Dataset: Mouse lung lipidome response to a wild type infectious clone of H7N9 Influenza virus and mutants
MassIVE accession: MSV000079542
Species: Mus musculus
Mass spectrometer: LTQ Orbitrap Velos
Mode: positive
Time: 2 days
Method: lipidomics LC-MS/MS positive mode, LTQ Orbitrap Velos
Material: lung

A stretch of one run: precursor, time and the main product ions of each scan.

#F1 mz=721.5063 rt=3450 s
184.0290;100,
663.4781;70,
185.0408;51,
186.0308;38,
679.5109;12,
607.4308;12,
704.7946;11,
581.5587;11,
677.5973;10,
705.5549;10,
664.4457;7,
659.7166;6,
598.8256;6,
481.4749;5,
362.3833;4,
617.6381;4,
599.5300;4,
579.5786;4,
482.4424;3,
476.7364;3,
666.5851;3,
580.6321;3

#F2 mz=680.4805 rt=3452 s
663.5057;100,
662.4477;65,
557.5936;36,
539.5824;23,
535.5986;18,
561.6718;18,
583.6042;16,
617.5953;14,
624.4843;12,
635.8219;10,
568.4339;10,
308.9986;8,
184.1029;8,
645.5204;7,
635.1685;6,
644.5920;5,
441.3075;5,
265.2626;4,
517.5270;4,
417.3632;4,
421.0973;4,
577.2605;4

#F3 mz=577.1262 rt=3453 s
264.2415;100,
558.5659;91,
355.0148;83,
221.0897;80,
559.5399;59,
265.1911;56,
414.9869;52,
281.0003;38,
489.0225;35,
239.2075;17,
546.4688;14,
560.5116;13,
547.6915;9,
282.3223;9,
503.4810;7,
515.5973;5,
517.3888;5,
267.1234;5,
532.5933;5,
247.2166;4,
135.0520;4,
321.2895;4

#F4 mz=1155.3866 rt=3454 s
994.7823;100,
611.7684;74,
1137.9539;63,
1033.8748;59,
638.3064;50,
786.6508;49,
1052.3370;45,
1094.9655;41,
991.3651;40,
1100.1434;39,
764.2308;36,
974.6215;34,
554.4437;27,
983.1527;26,
1026.2194;25,
504.2664;25,
879.8729;24,
841.6399;23,
1114.8051;23,
694.3069;22,
1016.1155;21,
1140.0067;21

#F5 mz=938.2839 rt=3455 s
429.1779;100,
355.0159;75,
903.2766;67,
889.5000;64,
341.0810;39,
888.8743;32,
445.0840;26,
371.1867;21,
577.2154;15,
281.0568;11,
641.1177;9,
325.0934;8,
686.3191;7,
921.0223;7,
661.2770;7,
919.9526;7,
503.1272;7,
267.0525;6,
697.6725;6,
648.4594;6,
851.7318;6,
752.5934;5

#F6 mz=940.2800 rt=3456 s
890.7966;100,
429.1000;90,
905.4220;82,
891.4020;80,
431.1631;72,
430.1651;66,
371.0182;55,
653.0702;49,
357.1262;47,
340.9882;47,
266.9626;38,
356.2054;37,
625.7717;30,
343.1238;26,
840.6495;26,
355.0875;25,
858.6412;24,
755.7712;24,
882.9291;23,
853.8065;23,
922.9569;21,
598.6360;20

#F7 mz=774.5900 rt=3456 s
731.5464;100,
184.0404;41,
633.5593;18,
651.5923;9,
414.2831;7,
390.2689;4,
481.2631;3,
732.3177;3,
463.2584;2

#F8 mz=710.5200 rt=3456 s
497.2723;100,
496.2693;84,
553.3353;53,
552.3322;27,
292.3001;26,
440.2068;20,
495.2662;19,
441.2099;18,
609.3972;14,
266.2843;10,
439.2031;6,
551.3270;4,
608.3951;3,
384.1440;3

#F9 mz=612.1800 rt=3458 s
357.0679;100,
355.0701;61,
356.0710;39,
221.0844;30,
285.0098;26,
287.0071;22,
149.0450;20,
299.0620;16,
301.0590;15,
402.9831;15,
239.0948;14,
223.0810;13,
281.0514;13,
417.0351;13,
222.0848;10,
283.0481;9,
286.0096;9,
420.9938;8,
300.0626;8,
241.0913;6,
282.0524;6,
346.9750;5

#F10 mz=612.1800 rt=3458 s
357.0299;100,
355.0461;55,
356.0416;38,
579.1177;9,
595.0971;5,
220.9866;5,
283.0644;5,
373.0779;5,
281.0209;4,
371.1635;3,
223.0736;3,
357.8600;3,
372.2373;2,
222.0591;2

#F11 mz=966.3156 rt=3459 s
429.0331;100,
355.0114;66,
889.3542;22,
371.1332;19,
903.3313;18,
445.1913;16,
281.1237;15,
503.1562;14,
888.7047;11,
266.9945;9,
519.0852;9,
651.2072;8,
429.7909;7,
340.9875;7,
947.9559;7,
577.2126;6,
873.3025;3,
355.9633;3,
681.2718;3,
533.2779;2,
383.1898;2,
324.9346;2

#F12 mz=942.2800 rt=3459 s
893.2991;100,
431.0963;63,
907.2008;55,
430.0825;45,
521.3270;39,
891.5013;33,
892.4951;28,
433.2165;19,
505.0827;18,
357.0958;17,
355.2159;16,
507.2224;16,
890.6686;14,
855.1183;14,
356.1131;13,
343.0058;12,
825.6611;12,
923.9180;11,
924.9053;11,
783.6875;10,
837.8635;10,
881.4818;9

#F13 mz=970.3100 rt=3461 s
431.1115;100,
893.3728;45,
355.1319;45,
357.2110;41,
907.1812;36,
356.1038;36,
446.2118;34,
429.2886;32,
358.1848;26,
283.1774;25,
432.1485;23,
505.1814;22,
430.1996;21,
892.7405;21,
343.1922;21,
786.7803;19,
433.2170;18,
359.1206;18,
424.0989;17,
370.9293;16,
300.3659;16,
476.4833;15

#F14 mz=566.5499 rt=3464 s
184.0733;100,
264.2695;87,
495.2326;44,
321.2924;43,
296.1202;37,
237.2605;37,
420.7017;37,
96.9130;36,
419.1300;36,
165.9024;34,
198.1059;34,
268.0364;34

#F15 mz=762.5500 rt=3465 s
184.0733;100,
185.0770;19,
100.1123;15,
186.0777;8,
124.9999;6,
495.2679;3,
551.3257;2

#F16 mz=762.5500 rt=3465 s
663.4995;100,
184.0417;97,
185.0491;22,
186.0140;8,
607.5525;7,
577.5728;6,
378.3296;4,
664.7366;3,
744.7762;3

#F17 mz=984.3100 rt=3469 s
786.6487;100,
330.1553;99,
940.9042;91,
965.8899;85,
925.6157;80,
966.9612;78,
809.6428;78,
884.7191;75,
951.2338;56,
357.2009;48,
506.2773;45,
603.9053;44,
596.5011;42,
361.3706;41,
948.0840;39,
263.1916;37,
339.6917;35,
625.7820;30,
669.8940;30,
624.3789;29,
503.2172;29,
758.7917;22

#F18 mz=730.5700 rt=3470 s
589.6149;100,
391.3179;24,
392.3046;23,
390.2990;14,
712.6200;14,
365.2963;12,
393.3009;11,
366.2914;9,
364.2834;9,
394.3171;7,
339.2834;5,
340.3031;5,
338.2823;3,
367.3245;3,
341.3205;3,
590.5486;3,
184.0819;2

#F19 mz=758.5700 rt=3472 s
183.9893;100,
617.5647;42,
698.5197;37,
699.5326;23,
294.2774;6,
660.5305;5,
280.9617;4,
574.5319;4,
659.5352;3,
697.5454;3,
740.7473;3,
503.1333;3,
429.0500;3

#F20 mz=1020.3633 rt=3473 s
1002.1437;100,
1002.9360;69,
957.9156;43,
985.6571;42,
925.7848;30,
957.0692;30,
840.2421;29,
735.1401;28,
887.7974;25,
838.7133;24,
778.5012;22,
756.8024;21,
560.6924;21,
611.5923;19,
762.7483;19,
577.1942;19,
961.9589;17,
404.4292;17,
475.5642;17,
903.8705;17,
693.6107;17,
861.9763;17

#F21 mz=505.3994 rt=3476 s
487.5200;100,
283.1157;46,
460.3302;41,
488.3198;28,
281.0022;27,
417.0530;21,
447.1820;18,
445.4012;16,
459.3141;14,
282.0475;13,
375.3225;11,
469.4380;11,
221.1839;9,
489.0446;9,
496.2867;8,
405.2029;8,
449.3708;8,
223.0675;7,
477.9828;7,
157.0418;6,
442.4350;6,
311.2358;6

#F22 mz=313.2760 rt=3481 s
257.2380;100,
239.2321;86,
95.1057;32,
109.1168;31,
123.0977;26,
83.0872;25,
81.1153;23,
97.1157;16,
137.0804;15,
295.2436;14,
85.0954;12,
125.1649;12,
253.2258;11,
221.1875;10,
111.0735;10,
205.0472;9,
271.2613;8,
151.1215;7,
257.9075;6,
165.1753;5,
69.0893;5,
267.2416;5

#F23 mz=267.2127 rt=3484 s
211.1205;100,
197.1033;62,
249.1661;59,
225.1673;39,
185.1259;35,
171.0757;30,
183.1825;26,
173.1405;23,
123.0926;23,
169.0774;21,
159.0533;16,
231.1875;14,
239.1677;10,
157.1201;10,
161.1754;9,
145.1326;9,
109.0706;9,
209.2400;7,
221.1739;7,
147.1921;7,
207.1596;7,
155.1268;6

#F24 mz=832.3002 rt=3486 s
773.6079;100,
649.6675;16,
772.7894;15,
755.2145;14,
647.5869;10,
355.0881;10,
184.0274;6,
814.6930;6,
774.6599;5,
691.6354;5,
813.7645;4

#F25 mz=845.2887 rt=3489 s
785.6090;100,
786.6221;65,
184.0523;18,
660.6719;16,
826.8334;15,
827.8082;13,
802.6300;12,
703.6536;11,
801.6729;11,
704.6953;11,
784.8669;7,
799.9418;4,
659.8535;4,
661.7073;3,
809.7644;3,
721.8334;2,
662.7349;2,
722.5488;2,
551.4279;2,
727.6018;2,
783.5101;2,
701.8580;2

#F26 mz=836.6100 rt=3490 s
651.5853;100,
776.5981;67,
184.0067;61,
777.6012;25,
652.5919;12,
775.6165;6,
778.6902;6,
653.7121;3

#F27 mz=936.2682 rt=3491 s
445.1199;100,
341.0917;84,
429.1112;70,
877.4071;68,
281.0853;67,
355.0754;60,
917.5872;53,
918.5356;52,
371.0406;43,
904.5433;31,
873.8510;30,
266.9218;22,
519.2629;22,
503.1093;20,
608.3987;20,
875.4703;20,
557.4343;20,
753.7693;18,
707.5803;18,
550.6041;16,
683.4387;15,
772.7390;14

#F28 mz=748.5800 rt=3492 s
607.6046;100,
184.0632;53,
606.6757;13,
364.2936;12,
605.6403;10,
608.3358;5,
385.3188;4,
185.0647;3,
730.6929;2

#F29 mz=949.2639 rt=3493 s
931.8981;100,
931.2661;93,
807.5157;54,
889.9730;49,
669.4706;42,
932.7490;42,
871.9910;36,
519.3608;34,
338.6857;33,
714.1285;32,
745.8721;27,
581.6898;26,
633.3109;26,
893.6237;24,
692.3397;23,
913.8752;20,
872.7819;20,
744.7980;20,
833.6460;18,
868.6514;18,
281.1004;18,
461.3628;18

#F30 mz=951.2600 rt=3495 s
807.7723;100,
932.7911;82,
864.0950;79,
254.2697;78,
895.8260;74,
891.6221;66,
747.6106;64,
664.6439;63,
872.8711;60,
918.9915;58,
466.3520;50,
523.5024;45,
344.3891;45,
832.6765;41,
623.2426;40,
779.5939;39,
933.8136;38,
892.4766;37,
324.2269;36,
769.7133;36,
800.2955;35,
687.5697;35

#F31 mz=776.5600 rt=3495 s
392.3170;100,
385.3114;34,
758.6239;17,
733.6062;13,
184.0389;11,
732.5962;8,
392.9506;6,
635.6383;5,
185.0132;3,
390.3049;3

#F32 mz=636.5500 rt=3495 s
339.2898;100,
337.2738;94,
601.5188;55,
263.2368;7,
95.0857;6,
265.2527;6,
109.1014;5,
121.1013;5,
619.5295;4,
245.2263;4,
97.1014;3,
135.1168;3,
123.1170;3,
149.1330;3,
184.0736;3,
247.2417;2,
163.1481;2,
309.2790;2,
283.2623;2,
527.4821;2

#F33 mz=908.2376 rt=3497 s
355.0699;100,
285.0098;41,
359.0284;40,
299.0620;34,
281.0514;29,
341.0180;28,
149.0448;16,
223.0635;13,
225.0430;10,
266.9986;8,
429.0898;7,
371.1017;5,
415.0358;4,
344.9776;3,
268.9768;3,
283.0344;2,
305.9797;2,
457.9362;2,
221.0860;2

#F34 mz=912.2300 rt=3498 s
357.0673;100,
355.0705;56,
356.0699;52,
285.0087;47,
361.0279;39,
358.0679;29,
286.0112;29,
287.0079;27,
300.0616;26,
359.0271;22,
341.0171;21,
281.0511;21,
283.0498;20,
149.0444;20,
343.0187;19,
299.0627;19,
184.0724;17,
301.0593;15,
362.0243;15,
360.0294;14,
342.0140;14,
224.0635;13

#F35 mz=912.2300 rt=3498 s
447.1140;100,
373.0802;69,
372.0717;55,
448.1786;52,
371.0873;52,
357.1516;51,
343.0897;49,
446.1308;47,
431.1222;47,
283.0387;47,
281.0265;39,
356.0842;38,
445.1462;35,
374.1951;32,
430.1852;31,
449.1216;31,
521.1923;29,
355.1605;27,
523.1709;27,
266.9613;26,
282.1176;26,
341.0763;25

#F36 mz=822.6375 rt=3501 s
681.6443;100,
184.0452;89,
763.6031;10,
822.6486;7,
682.2970;6,
680.7727;4,
184.9908;4,
762.6565;3,
804.6614;2,
639.6063;2

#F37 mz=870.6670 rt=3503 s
685.7153;100,
852.6827;56,
811.5579;48,
812.7213;24,
810.4641;21,
827.5032;13,
729.6957;12,
184.0757;11,
807.7773;10,
853.6943;9,
490.5292;8,
783.5984;7,
687.6274;6,
586.1996;6,
566.1031;6,
605.4919;5,
834.7939;5,
265.9985;5,
773.6533;5,
809.2494;5,
700.7999;4,
772.6818;4

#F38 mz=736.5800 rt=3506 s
183.9633;100,
185.0009;30,
185.9971;10

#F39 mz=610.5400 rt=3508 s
355.0700;100,
221.0843;21,
299.0620;14,
285.0100;12,
283.2632;11,
281.0515;10,
149.0450;10,
415.0372;10,
239.0948;8,
400.9853;7,
418.9955;4,
489.0535;3,
344.9770;2

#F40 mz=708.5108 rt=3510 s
551.3285;100,
607.3915;64,
495.2663;58,
663.4531;15,
184.0735;9,
439.2036;4,
185.0770;3

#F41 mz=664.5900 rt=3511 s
608.4314;100,
552.4070;12,
607.4335;12,
609.1639;5,
551.4089;4,
629.6064;2

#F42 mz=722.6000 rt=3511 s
184.0734;100,
185.0772;25,
186.0778;11,
598.5543;8,
124.9999;3,
146.9819;2

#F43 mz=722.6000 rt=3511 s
184.0370;100,
598.6588;48,
185.0316;28,
186.0508;14,
581.6140;3

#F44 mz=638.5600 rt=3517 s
621.5792;100,
603.5934;86,
620.5142;15,
341.3033;14,
340.3138;13,
339.2751;13,
283.2906;10,
338.2627;10,
582.3701;7,
575.5692;6,
379.3579;6,
337.3380;6,
593.6344;5,
547.6224;4,
314.3160;3,
602.6409;3,
561.5928;3,
367.2970;3,
604.7634;3,
497.4932;3,
309.3518;3,
315.3111;3

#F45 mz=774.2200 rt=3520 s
237.0601;100,
184.0406;83,
632.6487;66,
731.5532;59,
650.6516;39,
633.6536;26,
371.0916;23,
355.0852;16,
311.1033;14,
385.1736;9,
429.0687;7,
207.0422;7,
459.1864;6,
390.3759;5,
631.6704;5,
651.7328;5,
503.1082;4,
185.0215;4,
414.3532;4,
266.9879;3,
756.6484;3

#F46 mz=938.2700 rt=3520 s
920.7089;100,
281.1473;41,
431.1711;40,
371.3573;39,
430.1808;38,
880.1018;37,
282.2493;33,
373.1639;33,
728.5400;33,
714.8660;33,
505.0468;32,
355.1462;32,
797.6356;30,
754.4746;29,
671.6561;28,
862.4569;27,
429.1931;26,
818.6210;25,
811.0802;24,
557.5366;22,
447.2296;19,
596.4376;18

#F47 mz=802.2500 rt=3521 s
184.0264;100,
758.5638;72,
759.5474;65,
677.5690;28,
678.5889;22,
185.0013;13,
660.6860;13,
661.5913;13,
418.2831;10,
784.7306;9,
742.5563;8,
783.7164;7,
679.5770;6,
743.5511;6,
757.5648;6,
703.6051;3,
385.2980;3,
414.3251;3,
639.5961;2,
518.1940;2,
186.0720;2,
415.2700;2

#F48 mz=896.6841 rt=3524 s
184.0732;100,
314.1507;34,
207.9973;15,
305.9796;11,
146.9825;10,
338.1829;7,
519.2161;7,
120.9661;7,
723.3846;6,
252.7960;6,
525.1912;6,
635.7778;6,
721.7439;6,
284.9977;6,
804.8277;6,
270.7962;6,
482.9096;5,
569.0095;5,
267.1046;5,
254.0088;5

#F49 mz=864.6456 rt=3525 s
183.9780;100,
679.6119;21,
782.6017;13,
805.5859;7,
846.8131;5,
804.6526;4,
760.7368;3,
801.6453;3,
657.7175;2,
777.5968;2

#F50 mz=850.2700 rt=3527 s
791.6150;100,
790.6019;98,
184.0563;31,
371.1296;15,
768.7697;14,
355.1876;14,
447.2724;13,
832.6589;13,
373.1200;12,
709.6771;9,
666.7197;9,
831.8619;9,
445.2379;9,
372.1601;8,
665.6290;7,
356.1183;7,
792.5691;6,
708.7137;6,
357.1551;6,
478.4511;6,
446.2624;5,
341.0798;5

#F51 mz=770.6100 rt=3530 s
629.5907;100,
183.9823;25,
710.5409;20,
711.5306;16,
727.5184;7,
726.5475;6,
628.6075;5,
630.2894;3

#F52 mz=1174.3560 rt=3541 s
429.0882;100,
355.0642;97,
430.1896;65,
1112.3114;53,
503.1917;42,
356.1230;37,
341.1259;36,
504.1666;34,
281.1311;32,
445.2271;23,
446.1464;21,
372.1731;17,
371.1577;16,
325.0402;13,
282.0466;11,
578.2564;10,
267.0620;10,
890.2830;9,
1111.1471;9,
342.0952;8,
873.5636;8,
1095.5706;6

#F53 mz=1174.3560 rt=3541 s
429.0965;100,
355.1731;66,
503.1083;36,
341.0117;31,
1111.4077;30,
371.0718;20,
281.0399;20,
445.1141;15,
1110.7351;10,
267.0228;9,
577.0657;7,
519.2623;6,
325.0422;5,
1095.2197;4,
872.9744;4,
1109.8845;4,
651.2310;3,
889.1959;3,
741.2374;2,
250.9922;2,
295.1720;2

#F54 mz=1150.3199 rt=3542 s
1115.2531;100,
431.1368;17,
1114.3698;15,
357.0367;13,
429.1221;10,
430.0791;10,
355.1127;9,
340.9617;8,
505.1592;7,
356.1242;7,
1099.2550;6,
343.0006;6,
432.0696;6,
342.0822;5,
283.0118;4,
281.0152;4,
433.1703;4,
503.2350;4,
282.0626;3,
373.1746;3,
358.1601;3,
504.1545;3

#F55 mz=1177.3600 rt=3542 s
431.1285;100,
429.1786;78,
355.1384;76,
1114.2498;64,
430.1948;59,
356.1118;55,
357.1191;38,
282.0888;30,
341.0247;30,
505.2151;29,
1113.3771;28,
506.2090;26,
432.1447;26,
358.1052;25,
342.2274;23,
446.2095;22,
503.1649;22,
281.1126;21,
445.1966;19,
266.9979;18,
520.2582;17,
504.1007;15

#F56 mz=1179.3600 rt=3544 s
431.1289;100,
1116.4006;66,
357.1422;63,
430.1920;55,
355.0439;49,
432.2431;49,
429.0648;43,
371.0732;42,
506.1478;32,
373.1373;31,
343.9954;29,
283.1510;29,
449.2236;24,
504.1500;23,
343.0268;22,
280.9503;20,
358.0860;19,
445.1789;19,
1179.3447;19,
326.9882;18,
1160.9469;16,
1100.2996;15

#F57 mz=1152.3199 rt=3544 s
610.4240;100,
207.1065;99,
921.0917;96,
543.1111;94,
943.4932;92,
863.5189;90,
745.7449;89,
938.0720;89,
486.0894;88,
200.0708;88,
352.1798;86,
963.7869;83,
487.3921;82,
413.1562;82,
854.0530;81,
610.0602;78,
163.8009;72

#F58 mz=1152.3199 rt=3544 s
1117.2859;100,
1116.5808;29,
431.1931;15,
433.1734;14,
357.0760;14,
430.1971;13,
432.1202;10,
343.1483;8,
358.1532;8,
355.1413;7,
429.2257;6,
356.0696;6,
1101.4006;6,
1115.4241;6,
505.1881;5,
284.0848;5,
282.1565;5,
359.1295;5

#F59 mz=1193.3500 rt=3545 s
1091.9622;100,
974.5657;85,
1162.2474;83,
1176.3337;82,
1183.9275;79,
933.9988;74,
762.7209;69,
1175.1865;59,
655.8648;58,
964.7633;50,
806.9139;34,
930.9559;31,
1177.2512;31,
794.6228;29,
748.7065;27,
730.5485;27,
599.1071;25,
354.9995;21,
822.6322;18,
858.8796;18,
269.1569;16,
906.7020;15

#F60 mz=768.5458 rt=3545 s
627.5835;100,
709.5753;46,
725.5872;20,
708.6595;3,
184.0226;3,
710.2888;3,
628.4521;2

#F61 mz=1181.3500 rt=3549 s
1118.3895;100,
357.0644;99,
431.1184;82,
1181.3549;61,
1163.2545;57,
433.1404;55,
430.2060;53,
282.1239;50,
1164.0688;42,
509.1550;37,
505.2038;35,
1116.9554;30,
432.2072;28,
373.1849;26,
343.0769;25,
812.6228;25,
355.1459;25,
359.0726;24,
965.5647;24,
356.1326;24,
283.0541;24,
429.1608;23

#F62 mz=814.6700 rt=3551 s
184.0298;100,
629.6167;92,
185.0764;22,
796.7932;13,
186.0492;12,
771.5308;8,
673.7422;5,
755.8489;5,
628.7704;4,
754.7445;4,
795.8174;3,
627.6794;3,
756.7025;2

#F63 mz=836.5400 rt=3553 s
776.6265;100,
651.5938;85,
777.5703;33,
775.6869;12,
183.9994;9,
652.5696;9,
653.5744;4,
650.7066;3,
748.5585;2
